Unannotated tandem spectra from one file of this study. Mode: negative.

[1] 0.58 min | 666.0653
666.063 100
581.346 6
635.396 4
581.332 2
586.064 2

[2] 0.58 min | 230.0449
176.024 100
203.033 59
230.045 29
61.984 8
65.996 8
202.021 8
113.011 4
189.008 4
201.995 4
136.001 3

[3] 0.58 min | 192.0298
89.011 100
165.017 98
192.028 23
138.004 22
114.006 14
81.974 3
90.005 3
140.020 3

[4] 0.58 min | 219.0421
114.010 100
59.015 67
165.015 67
93.023 33
103.016 33
138.940 33
179.018 33
191.049 33
45.001 29
71.022 29

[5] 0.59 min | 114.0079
114.007 100
88.004 30
50.000 2
68.994 1
85.999 1

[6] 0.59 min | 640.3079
555.325 100
637.400 4
83.049 3
538.302 3
582.375 3

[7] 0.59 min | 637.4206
637.411 100
421.398 2
635.404 2
343.188 1
601.724 1

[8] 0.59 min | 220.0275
114.016 100
61.984 49
65.998 49
126.004 49
148.024 49
165.016 49
193.015 49
45.994 43
107.027 43
139.004 43

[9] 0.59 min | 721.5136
721.503 100
636.377 4
265.159 2
395.226 2
459.999 2
596.049 2
703.847 2

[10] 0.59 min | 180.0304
126.006 100
61.986 11
94.980 11
114.003 11
153.019 11
50.001 7
68.992 7
152.014 7
41.996 4
76.003 4

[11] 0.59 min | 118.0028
66.006 100
65.995 74
65.014 39
91.011 31
100.923 22
88.009 17
59.013 13
67.011 9
118.005 9
63.003 4

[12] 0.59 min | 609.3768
609.379 100
393.371 3
607.448 1

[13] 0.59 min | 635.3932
635.398 100
611.393 2
419.382 2
633.366 1

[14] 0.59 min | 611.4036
611.396 100
395.382 3
609.385 1
531.434 1
395.374 1

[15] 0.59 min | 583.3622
583.361 100
367.353 4
555.340 1

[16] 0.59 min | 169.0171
65.012 100
114.007 49
65.996 40
73.026 24
89.012 12
93.004 6
129.031 3
141.014 3
129.025 2

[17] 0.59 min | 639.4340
639.439 100
637.418 2
423.416 1

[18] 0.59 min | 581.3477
581.353 100
365.349 2
579.511 1
146.962 1
501.393 1
527.311 1

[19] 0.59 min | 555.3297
555.336 100
339.327 9
475.370 1
553.566 1

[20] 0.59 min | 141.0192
114.006 100
90.008 25
141.019 18
59.012 14
65.015 4
89.014 3

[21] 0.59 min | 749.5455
749.549 100
673.507 7
645.481 1
673.467 1
409.234 1
481.707 1
731.479 1

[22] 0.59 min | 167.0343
140.023 100
89.011 54
65.014 51
113.011 36
167.031 9
68.994 8
116.020 8
91.010 6
97.066 6
59.016 4

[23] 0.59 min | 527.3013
527.299 100
311.288 15
283.106 6
525.628 1
79.953 1
111.946 1
447.347 1

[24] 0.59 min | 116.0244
65.013 100
89.011 9
64.004 6
62.001 3
59.011 2

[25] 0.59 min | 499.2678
499.271 100
283.268 13
283.110 10
419.307 10
79.956 7
315.036 3

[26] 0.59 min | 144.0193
65.012 100
89.012 74
65.995 68
89.996 25
62.002 8
64.003 7
93.009 4
61.986 3
88.005 3
117.003 3

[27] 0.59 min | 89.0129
43.020 100
41.004 67

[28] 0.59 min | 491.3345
284.119 100
285.116 88
283.113 61
235.101 52
221.084 4

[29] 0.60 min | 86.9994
87.000 100
41.002 6
43.022 3

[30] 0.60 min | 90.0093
90.007 100
64.005 6
62.001 5
